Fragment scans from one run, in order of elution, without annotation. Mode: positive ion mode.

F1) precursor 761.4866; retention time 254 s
[179.106, 27] [184.072, 48] [219.173, 432] [220.172, 17]
[550.532, 57] [632.313, 18] [688.382, 23] [701.385, 160]
[743.522, 25] [743.556, 16] [744.437, 63] [744.461, 95]
[744.572, 32] [761.486, 999]

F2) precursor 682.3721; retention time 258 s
[119.086, 57] [133.064, 49] [237.162, 70] [307.120, 47]
[411.179, 47] [441.191, 68] [531.269, 61] [545.263, 56]
[641.275, 999] [665.342, 425]

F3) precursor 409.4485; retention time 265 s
[71.086, 12] [149.022, 362] [150.025, 193] [167.034, 50]
[168.036, 33] [262.151, 14] [279.162, 18] [280.162, 41]
[392.287, 362] [409.451, 999]

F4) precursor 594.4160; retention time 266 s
[119.086, 250] [184.071, 150] [307.222, 30] [439.288, 31]
[443.319, 37] [487.048, 31] [577.385, 999]

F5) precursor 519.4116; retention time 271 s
[59.062, 78] [129.102, 99] [180.979, 94] [360.326, 98]
[361.325, 611] [385.298, 46] [459.288, 57] [459.347, 217]
[461.376, 89] [475.246, 45] [477.359, 53] [477.411, 62]
[501.349, 191] [519.409, 999]

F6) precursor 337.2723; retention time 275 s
[59.063, 999] [279.107, 45] [321.325, 49] [337.271, 45]

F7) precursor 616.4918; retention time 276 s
[149.023, 452] [205.085, 419] [279.097, 40] [279.159, 999]
[557.157, 63] [616.491, 58]

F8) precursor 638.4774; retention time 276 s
[301.141, 578] [360.324, 42] [377.092, 36] [621.309, 999]
[638.476, 93]

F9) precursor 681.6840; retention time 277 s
[344.350, 999] [621.309, 133] [681.682, 473]

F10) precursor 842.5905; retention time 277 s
[184.073, 110] [413.269, 9] [414.271, 8] [451.377, 8]
[452.377, 7] [824.578, 235] [842.587, 999]

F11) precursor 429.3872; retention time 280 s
[109.101, 606] [127.112, 117] [267.267, 63] [393.373, 495]
[411.383, 999] [412.389, 30] [429.384, 410]

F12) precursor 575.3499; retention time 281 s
[102.127, 23] [149.023, 163] [150.027, 66] [205.088, 119]
[206.090, 72] [279.158, 311] [280.163, 271] [296.190, 19]
[297.186, 22] [413.260, 19] [487.340, 38] [489.317, 361]
[558.330, 48] [575.355, 999]

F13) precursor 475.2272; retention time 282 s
[147.019, 62] [148.023, 33] [165.032, 37] [363.111, 41]
[418.164, 223] [419.163, 999] [475.228, 625]

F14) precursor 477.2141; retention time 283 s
[213.166, 32] [215.144, 59] [223.052, 115] [243.173, 32]
[271.205, 128] [279.112, 208] [305.034, 111] [335.177, 443]
[361.095, 322] [417.159, 999] [477.215, 47]

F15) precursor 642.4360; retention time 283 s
[512.193, 95] [513.191, 118] [568.256, 49] [569.259, 118]
[624.316, 39] [625.320, 999] [625.413, 61] [642.440, 40]

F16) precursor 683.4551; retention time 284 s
[510.188, 59] [511.190, 97] [566.250, 55] [567.253, 139]
[621.317, 55] [622.311, 196] [623.315, 999]

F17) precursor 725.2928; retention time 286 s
[623.317, 58] [624.317, 101] [643.290, 999] [684.238, 48]
[725.294, 578]

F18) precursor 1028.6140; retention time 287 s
[509.185, 34] [565.242, 87] [621.309, 999] [638.336, 404]
[1028.613, 155]

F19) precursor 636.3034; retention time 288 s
[321.154, 91] [335.249, 37] [337.160, 77] [509.183, 46]
[601.470, 213] [619.299, 999] [619.402, 126] [619.464, 90]
[619.505, 42] [621.270, 50] [621.299, 216] [621.326, 225]

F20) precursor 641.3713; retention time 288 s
[511.191, 105] [512.194, 145] [567.250, 62] [568.256, 165]
[623.316, 52] [624.318, 999]

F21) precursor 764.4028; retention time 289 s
[143.154, 152] [144.110, 35] [144.157, 47] [306.280, 114]
[509.183, 77] [565.246, 126] [579.530, 49] [621.308, 999]
[663.321, 119] [704.300, 63]

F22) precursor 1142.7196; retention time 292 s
[487.378, 151] [565.249, 44] [621.310, 999] [638.334, 505]
[1107.680, 54] [1125.691, 200] [1142.718, 246]

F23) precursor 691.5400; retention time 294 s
[184.073, 188] [301.141, 310] [413.266, 999] [691.537, 795]

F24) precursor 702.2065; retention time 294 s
[184.073, 321] [281.053, 168] [341.022, 186] [355.070, 442]
[371.092, 83] [371.111, 314] [413.269, 76] [429.093, 573]
[445.122, 265] [445.148, 79] [643.292, 538] [644.288, 126]
[667.156, 120] [702.212, 999]

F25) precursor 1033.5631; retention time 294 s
[413.266, 397] [643.291, 604] [1033.570, 999]

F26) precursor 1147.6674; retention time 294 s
[509.377, 17] [527.366, 348] [643.289, 509] [1147.676, 999]

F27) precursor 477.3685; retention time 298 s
[59.063, 305] [88.115, 12] [239.139, 13] [243.174, 14]
[301.133, 21] [305.041, 14] [335.177, 62] [399.317, 22]
[417.156, 101] [417.321, 22] [417.343, 33] [460.222, 20]
[460.306, 20] [477.370, 999]

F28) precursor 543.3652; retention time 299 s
[428.364, 187] [510.366, 999] [543.366, 485]

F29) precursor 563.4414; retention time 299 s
[59.063, 145] [101.109, 11] [155.030, 7] [173.078, 54]
[285.165, 62] [413.271, 22] [445.368, 53] [481.444, 21]
[487.377, 51] [503.424, 10] [505.403, 26] [545.455, 6]
[545.500, 10] [563.441, 999]

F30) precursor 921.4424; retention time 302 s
[301.139, 203] [531.360, 36] [643.287, 999] [921.440, 876]

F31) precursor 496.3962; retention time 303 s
[155.068, 123] [184.070, 142] [317.322, 377] [335.331, 417]
[353.346, 363] [403.370, 138] [413.268, 280] [414.270, 999]
[419.347, 348] [420.345, 329] [455.298, 311] [455.318, 538]
[478.321, 126] [479.366, 268]

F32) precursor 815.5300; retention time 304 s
[184.071, 35] [219.173, 201] [413.263, 144] [580.337, 37]
[602.322, 21] [630.294, 18] [630.318, 33] [658.360, 16]
[658.388, 48] [686.377, 126] [797.487, 12] [797.547, 29]
[798.500, 75] [815.529, 999]

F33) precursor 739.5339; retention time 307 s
[104.108, 10] [184.075, 16] [514.466, 15] [556.465, 71]
[616.392, 30] [638.458, 24] [679.471, 13] [680.462, 139]
[681.552, 25] [697.512, 47] [697.546, 20] [719.517, 21]
[737.180, 13] [739.527, 999]

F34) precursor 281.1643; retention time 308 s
[122.033, 46] [149.022, 602] [150.026, 804] [151.028, 999]
[205.086, 32] [206.087, 67] [207.090, 167] [281.167, 213]

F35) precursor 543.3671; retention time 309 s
[151.073, 21] [217.118, 28] [233.075, 77] [277.069, 66]
[428.351, 37] [428.373, 59] [439.351, 45] [450.353, 42]
[483.344, 93] [499.352, 33] [499.386, 57] [510.365, 637]
[525.354, 120] [543.364, 999]

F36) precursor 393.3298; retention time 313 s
[57.074, 43] [71.088, 66] [113.134, 34] [114.137, 32]
[149.023, 999] [150.027, 962] [151.028, 618] [167.034, 113]
[168.038, 133] [169.038, 117] [279.163, 42] [280.162, 110]
[281.167, 129] [393.331, 818]

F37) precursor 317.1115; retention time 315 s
[59.058, 132] [88.111, 484] [102.088, 999] [128.957, 879]
[146.085, 104] [240.144, 400] [256.968, 807] [257.979, 414]
[258.250, 414] [299.271, 297] [300.269, 149]

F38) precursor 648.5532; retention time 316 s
[159.115, 31] [337.251, 111] [355.262, 579] [373.274, 757]
[391.282, 999] [631.526, 112] [648.554, 481]

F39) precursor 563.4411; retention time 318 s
[59.062, 193] [155.026, 11] [172.104, 6] [173.073, 82]
[285.166, 68] [445.345, 28] [503.449, 10] [563.441, 999]

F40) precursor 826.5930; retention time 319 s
[184.072, 132] [808.580, 786] [826.589, 999]

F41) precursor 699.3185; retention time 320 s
[519.495, 47] [522.149, 31] [579.538, 127] [595.166, 160]
[601.516, 165] [638.165, 58] [639.156, 999] [640.470, 110]
[657.164, 59] [681.545, 90] [682.383, 155] [682.423, 117]

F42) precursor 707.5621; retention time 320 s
[184.074, 16] [429.236, 17] [494.483, 15] [518.486, 9]
[524.500, 107] [648.494, 207] [689.548, 7] [705.302, 7]
[707.564, 999]

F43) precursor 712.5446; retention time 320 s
[184.073, 227] [540.471, 213] [541.484, 32] [664.468, 273]
[701.560, 999] [702.563, 100]

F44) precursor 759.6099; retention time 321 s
[184.073, 216] [701.559, 999] [759.605, 283]

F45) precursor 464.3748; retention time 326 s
[74.098, 460] [149.021, 81] [301.146, 66] [307.185, 75]
[339.345, 71] [343.012, 93] [404.325, 205] [419.362, 64]
[429.372, 408] [446.380, 76] [447.122, 86] [447.342, 435]
[447.385, 96] [464.375, 999]

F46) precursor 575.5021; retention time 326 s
[149.022, 197] [150.028, 58] [205.087, 134] [206.081, 9]
[206.091, 39] [239.236, 8] [279.158, 249] [280.163, 233]
[297.173, 13] [575.500, 999]

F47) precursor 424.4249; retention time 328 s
[59.063, 749] [88.121, 53] [239.156, 33] [364.261, 149]
[364.757, 74] [407.379, 43] [424.430, 999]

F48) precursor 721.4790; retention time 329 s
[184.073, 999] [617.178, 47] [653.447, 71] [721.479, 351]

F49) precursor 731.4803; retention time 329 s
[184.073, 199] [187.036, 88] [301.141, 47] [453.331, 999]
[712.534, 45] [713.549, 51] [731.487, 399]

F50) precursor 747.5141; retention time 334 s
[184.072, 207] [301.141, 504] [469.363, 303] [575.500, 31]
[689.553, 999] [747.514, 450]

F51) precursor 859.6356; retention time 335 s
[413.264, 999] [469.364, 148] [777.517, 49]

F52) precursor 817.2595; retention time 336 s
[179.106, 119] [184.072, 190] [219.174, 303] [470.221, 85]
[564.339, 46] [582.355, 39] [688.385, 72] [730.536, 999]
[744.454, 56] [800.514, 151] [800.550, 55] [805.541, 38]
[806.555, 55] [817.259, 582]

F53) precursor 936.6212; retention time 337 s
[184.073, 65] [878.567, 999] [936.618, 367]

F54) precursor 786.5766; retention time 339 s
[184.074, 57] [219.171, 33] [310.309, 55] [311.312, 38]
[313.273, 67] [337.273, 74] [361.272, 30] [362.279, 32]
[575.503, 134] [593.518, 25] [727.493, 28] [751.554, 22]
[769.557, 110] [786.572, 999]

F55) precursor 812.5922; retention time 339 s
[184.073, 291] [337.278, 37] [339.289, 93] [601.515, 543]
[619.534, 87] [626.502, 40] [627.537, 67] [629.480, 31]
[753.484, 36] [754.536, 999] [777.597, 37] [794.589, 71]
[795.564, 45]

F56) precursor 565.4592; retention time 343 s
[59.063, 195] [177.088, 40] [335.177, 23] [429.368, 136]
[429.397, 36] [487.430, 67] [489.393, 724] [505.443, 34]
[565.455, 999]

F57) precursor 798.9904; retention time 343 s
[149.022, 186] [184.074, 907] [262.256, 154] [279.153, 85]
[391.285, 999] [392.272, 176] [392.305, 76] [739.514, 208]
[740.484, 69] [756.526, 105] [780.553, 195] [780.571, 140]
[781.549, 71] [781.585, 71]

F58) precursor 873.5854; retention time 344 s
[184.073, 72] [327.287, 83] [613.518, 999] [756.543, 37]
[873.581, 827]

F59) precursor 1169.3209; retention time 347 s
[703.572, 63] [726.556, 74] [756.553, 567] [757.550, 177]
[778.535, 588] [779.537, 305] [780.551, 475] [781.556, 169]
[802.538, 346] [803.537, 159] [804.537, 75] [826.529, 164]
[830.567, 93] [1169.309, 999]

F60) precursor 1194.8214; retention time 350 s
[756.555, 127] [778.526, 181] [779.537, 132] [780.551, 459]
[781.561, 120] [802.534, 447] [803.542, 258] [806.564, 208]
[807.562, 174] [828.553, 333] [829.552, 130] [830.564, 167]
[852.556, 131] [1194.826, 999]

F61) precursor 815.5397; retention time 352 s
[184.073, 273] [756.552, 62] [757.557, 874] [802.539, 70]
[806.569, 999] [807.573, 874] [808.580, 85] [815.551, 163]

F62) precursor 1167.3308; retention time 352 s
[666.491, 67] [667.486, 30] [703.579, 143] [725.555, 618]
[726.558, 259] [802.532, 113] [803.507, 23] [804.558, 69]
[825.590, 23] [828.555, 170] [828.598, 23] [829.542, 93]
[1136.318, 28] [1167.329, 999]

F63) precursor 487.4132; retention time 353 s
[165.090, 350] [177.091, 86] [179.069, 78] [203.108, 280]
[205.124, 84] [217.127, 54] [231.138, 57] [245.154, 72]
[263.160, 57] [399.316, 71] [427.358, 546] [429.383, 81]
[445.362, 132] [487.413, 999]

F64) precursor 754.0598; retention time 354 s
[184.073, 431] [542.492, 125] [621.483, 102] [666.479, 256]
[703.574, 798] [704.582, 100] [725.557, 999] [726.562, 121]
[745.477, 130] [754.060, 151]

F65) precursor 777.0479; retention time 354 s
[184.073, 225] [542.480, 69] [542.508, 54] [645.485, 159]
[666.481, 236] [725.554, 999] [726.554, 101] [730.536, 33]
[756.560, 62] [762.024, 46] [769.469, 221] [777.053, 231]

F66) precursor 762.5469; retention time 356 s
[184.072, 270] [185.073, 37] [502.325, 50] [551.505, 54]
[621.483, 999] [622.418, 37] [682.446, 51] [703.465, 95]
[703.573, 144] [704.578, 971] [744.532, 37] [745.558, 34]
[758.587, 30] [760.099, 42]

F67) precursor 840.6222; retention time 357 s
[184.074, 102] [782.569, 999] [840.617, 246]

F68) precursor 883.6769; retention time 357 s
[184.073, 108] [606.548, 35] [782.564, 999] [783.569, 163]
[804.560, 51] [823.529, 65] [839.531, 39] [883.669, 148]

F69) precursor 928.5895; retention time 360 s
[651.533, 999] [911.558, 201] [928.580, 517]

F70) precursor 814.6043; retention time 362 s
[184.073, 390] [756.552, 999]

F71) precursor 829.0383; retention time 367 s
[146.981, 49] [623.500, 81] [624.508, 82] [645.485, 775]
[646.488, 748] [769.478, 707] [770.480, 999] [829.049, 82]

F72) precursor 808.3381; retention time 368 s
[86.098, 34] [125.000, 83] [184.072, 999] [185.075, 437]
[186.077, 232] [805.995, 138]

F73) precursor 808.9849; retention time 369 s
[86.098, 31] [125.000, 72] [184.072, 999] [185.075, 457]
[186.077, 237] [805.992, 93]

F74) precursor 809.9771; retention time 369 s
[125.000, 41] [184.073, 999] [185.076, 416] [186.078, 257]
[187.080, 43] [806.991, 72]

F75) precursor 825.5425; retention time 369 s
[184.074, 19] [478.328, 115] [479.339, 11] [550.330, 114]
[551.324, 15] [623.501, 29] [661.424, 10] [697.418, 44]
[697.918, 14] [712.247, 11] [785.459, 12] [806.567, 45]
[807.563, 27] [825.540, 999]

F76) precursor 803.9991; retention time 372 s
[146.982, 42] [184.073, 273] [599.504, 92] [621.484, 887]
[745.478, 999] [758.572, 145] [782.570, 366] [783.568, 482]
[784.579, 167] [801.985, 36]

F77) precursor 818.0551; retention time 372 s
[184.074, 363] [185.076, 48] [629.539, 40] [671.504, 34]
[758.566, 106] [759.575, 999] [760.570, 328] [782.568, 207]
[783.576, 188] [784.572, 208] [785.576, 149] [786.597, 44]
[795.499, 30] [804.550, 174]

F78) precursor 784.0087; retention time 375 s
[125.001, 74] [184.074, 999] [185.076, 337] [186.078, 45]
[781.071, 56]

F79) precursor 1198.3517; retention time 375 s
[746.454, 145] [780.553, 133] [780.577, 148] [781.549, 189]
[782.533, 240] [782.580, 999] [783.554, 289] [783.585, 241]
[832.565, 176] [832.591, 137] [833.560, 229] [854.536, 116]
[855.553, 155] [855.609, 93]

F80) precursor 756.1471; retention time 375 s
[184.073, 999] [185.083, 32]

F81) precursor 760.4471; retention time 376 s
[86.098, 31] [125.000, 77] [184.073, 999] [185.075, 557]
[186.077, 338] [758.149, 155]

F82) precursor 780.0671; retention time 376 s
[146.982, 42] [184.072, 367] [185.076, 47] [575.503, 94]
[597.483, 369] [721.476, 526] [758.567, 628] [759.570, 999]
[760.571, 572]

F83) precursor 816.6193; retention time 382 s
[184.072, 178] [758.567, 999] [808.578, 347]

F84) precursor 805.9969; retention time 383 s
[184.074, 777] [185.077, 31] [601.518, 75] [623.499, 306]
[747.491, 440] [784.582, 825] [785.586, 999] [786.583, 359]

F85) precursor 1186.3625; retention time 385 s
[184.073, 95] [758.571, 148] [780.556, 237] [781.542, 93]
[782.569, 167] [784.581, 625] [785.573, 143] [804.545, 236]
[806.565, 999] [807.566, 332] [808.584, 290] [830.549, 87]
[830.570, 140] [1186.351, 818]

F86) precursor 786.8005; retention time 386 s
[125.000, 60] [184.073, 999] [185.076, 565] [186.078, 308]
[784.083, 160]

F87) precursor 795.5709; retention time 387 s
[184.073, 191] [623.498, 111] [747.488, 148] [784.584, 999]
[785.588, 171]

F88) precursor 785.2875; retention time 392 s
[125.000, 60] [184.073, 999] [185.075, 358] [783.079, 129]

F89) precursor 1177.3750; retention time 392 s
[184.073, 490] [734.559, 413] [753.577, 529] [756.545, 624]
[772.584, 693] [784.582, 999] [785.587, 649] [786.588, 364]
[796.576, 455] [797.586, 476] [808.573, 412] [810.605, 846]
[811.619, 395] [814.586, 447]

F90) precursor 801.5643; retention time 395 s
[184.073, 112] [185.075, 18] [219.173, 101] [590.558, 17]
[743.576, 281] [772.580, 69] [773.590, 53] [774.580, 45]
[784.534, 25] [784.587, 59] [794.567, 43] [795.560, 33]
[796.585, 82] [801.575, 999]

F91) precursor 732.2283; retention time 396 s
[184.074, 999] [185.076, 163] [714.597, 48]

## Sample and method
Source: Mus musculus
Time: 16 weeks of age
Strain: C57BL/6
Material: plasma
Treatment: high-fat diet
Study: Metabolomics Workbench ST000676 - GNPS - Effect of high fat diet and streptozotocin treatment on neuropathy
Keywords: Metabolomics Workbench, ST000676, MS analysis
